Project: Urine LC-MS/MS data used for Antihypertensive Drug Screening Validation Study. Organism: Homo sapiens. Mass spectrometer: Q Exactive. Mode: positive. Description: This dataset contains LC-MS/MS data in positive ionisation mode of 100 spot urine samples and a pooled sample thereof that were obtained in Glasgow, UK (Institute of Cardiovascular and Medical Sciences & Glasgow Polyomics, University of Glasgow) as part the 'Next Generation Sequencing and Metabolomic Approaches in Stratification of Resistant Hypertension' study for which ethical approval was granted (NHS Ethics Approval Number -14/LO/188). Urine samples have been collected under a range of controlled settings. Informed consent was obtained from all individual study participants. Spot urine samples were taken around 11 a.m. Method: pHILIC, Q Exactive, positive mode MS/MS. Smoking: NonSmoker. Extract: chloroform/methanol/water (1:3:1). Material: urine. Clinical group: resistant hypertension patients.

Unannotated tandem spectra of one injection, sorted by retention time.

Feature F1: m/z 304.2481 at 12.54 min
Vs [> 70 %]	111.116 69.070
M [10–30 %]	199.168 55.055
W [≤ 10 %]	53.003

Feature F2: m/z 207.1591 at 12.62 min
Vs [> 70 %]	89.060
S [30–70 %]	57.070
M [10–30 %]	165.113 55.055 133.086
W [≤ 10 %]	143.031 124.087 151.098 101.096 107.071 147.995 83.085

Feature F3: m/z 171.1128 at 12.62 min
Vs [> 70 %]	125.108 171.113
M [10–30 %]	108.081 72.045
W [≤ 10 %]	100.112 111.092 57.057 89.071 84.081

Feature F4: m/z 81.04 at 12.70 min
Vs [> 70 %]	54.034
M [10–30 %]	53.998

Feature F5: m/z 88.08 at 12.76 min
Vs [> 70 %]	70.065
W [≤ 10 %]	60.081 74.909 66.902

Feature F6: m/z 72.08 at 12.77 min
Vs [> 70 %]	72.081
S [30–70 %]	55.055
M [10–30 %]	57.058
W [≤ 10 %]	56.050 62.706 69.335 62.462 61.185 50.647

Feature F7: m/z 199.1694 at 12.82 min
Vs [> 70 %]	69.070
S [30–70 %]	111.117
M [10–30 %]	55.055
W [≤ 10 %]	53.003

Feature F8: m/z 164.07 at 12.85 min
Vs [> 70 %]	100.024
S [30–70 %]	118.035
M [10–30 %]	123.040 141.051

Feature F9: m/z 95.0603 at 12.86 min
Vs [> 70 %]	53.998 54.034 95.060
W [≤ 10 %]	68.050

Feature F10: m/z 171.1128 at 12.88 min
Vs [> 70 %]	125.107 171.113
M [10–30 %]	72.044 100.112 111.092 55.055
W [≤ 10 %]	57.058 108.080 72.081 89.071 84.081

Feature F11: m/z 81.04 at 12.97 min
Vs [> 70 %]	54.034
S [30–70 %]	53.998

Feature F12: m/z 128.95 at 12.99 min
Vs [> 70 %]	128.953
S [30–70 %]	62.982
M [10–30 %]	83.061
W [≤ 10 %]	61.974 88.075

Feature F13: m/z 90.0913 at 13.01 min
Vs [> 70 %]	72.081
S [30–70 %]	90.091
M [10–30 %]	70.065
W [≤ 10 %]	73.084

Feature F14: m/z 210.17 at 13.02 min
Vs [> 70 %]	59.049
S [30–70 %]	128.954
M [10–30 %]	117.091
W [≤ 10 %]	193.143 168.076 148.968 139.123

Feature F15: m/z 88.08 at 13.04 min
Vs [> 70 %]	70.065
W [≤ 10 %]	71.069

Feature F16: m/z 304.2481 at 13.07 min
Vs [> 70 %]	111.117 69.070
M [10–30 %]	199.168 55.055
W [≤ 10 %]	53.003

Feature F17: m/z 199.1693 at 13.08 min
Vs [> 70 %]	69.070
S [30–70 %]	111.116
M [10–30 %]	55.055
W [≤ 10 %]	53.003

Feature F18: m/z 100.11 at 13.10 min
Vs [> 70 %]	100.112 55.055 83.086
M [10–30 %]	72.081
W [≤ 10 %]	82.065

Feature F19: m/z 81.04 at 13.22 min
Vs [> 70 %]	54.034
S [30–70 %]	53.998
W [≤ 10 %]	67.933

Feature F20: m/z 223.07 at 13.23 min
Vs [> 70 %]	88.021
S [30–70 %]	134.027
M [10–30 %]	56.965
W [≤ 10 %]	135.991

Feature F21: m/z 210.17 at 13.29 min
Vs [> 70 %]	128.954 59.049
M [10–30 %]	117.091
W [≤ 10 %]	168.076 152.007 169.033 206.820

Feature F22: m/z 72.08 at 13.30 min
Vs [> 70 %]	72.081
M [10–30 %]	55.055 57.058
W [≤ 10 %]	56.050 62.047

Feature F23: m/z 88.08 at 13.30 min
Vs [> 70 %]	88.076
S [30–70 %]	70.065
W [≤ 10 %]	60.081 70.894

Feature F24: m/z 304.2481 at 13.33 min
Vs [> 70 %]	111.116 69.070
M [10–30 %]	199.169 55.054
W [≤ 10 %]	53.002

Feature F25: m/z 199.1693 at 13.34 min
Vs [> 70 %]	69.070
S [30–70 %]	111.116
M [10–30 %]	55.054
W [≤ 10 %]	53.002

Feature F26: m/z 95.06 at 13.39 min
Vs [> 70 %]	53.998
S [30–70 %]	95.060 54.034
M [10–30 %]	68.050

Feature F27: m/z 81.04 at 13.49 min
Vs [> 70 %]	54.034
M [10–30 %]	53.998
W [≤ 10 %]	65.900 55.940

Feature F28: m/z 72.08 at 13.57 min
Vs [> 70 %]	72.081
M [10–30 %]	55.055 57.058
W [≤ 10 %]	56.050 66.951

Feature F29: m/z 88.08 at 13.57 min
Vs [> 70 %]	70.065
W [≤ 10 %]	60.081

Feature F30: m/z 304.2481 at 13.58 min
Vs [> 70 %]	111.116
S [30–70 %]	69.070
M [10–30 %]	199.169
W [≤ 10 %]	55.055 53.003
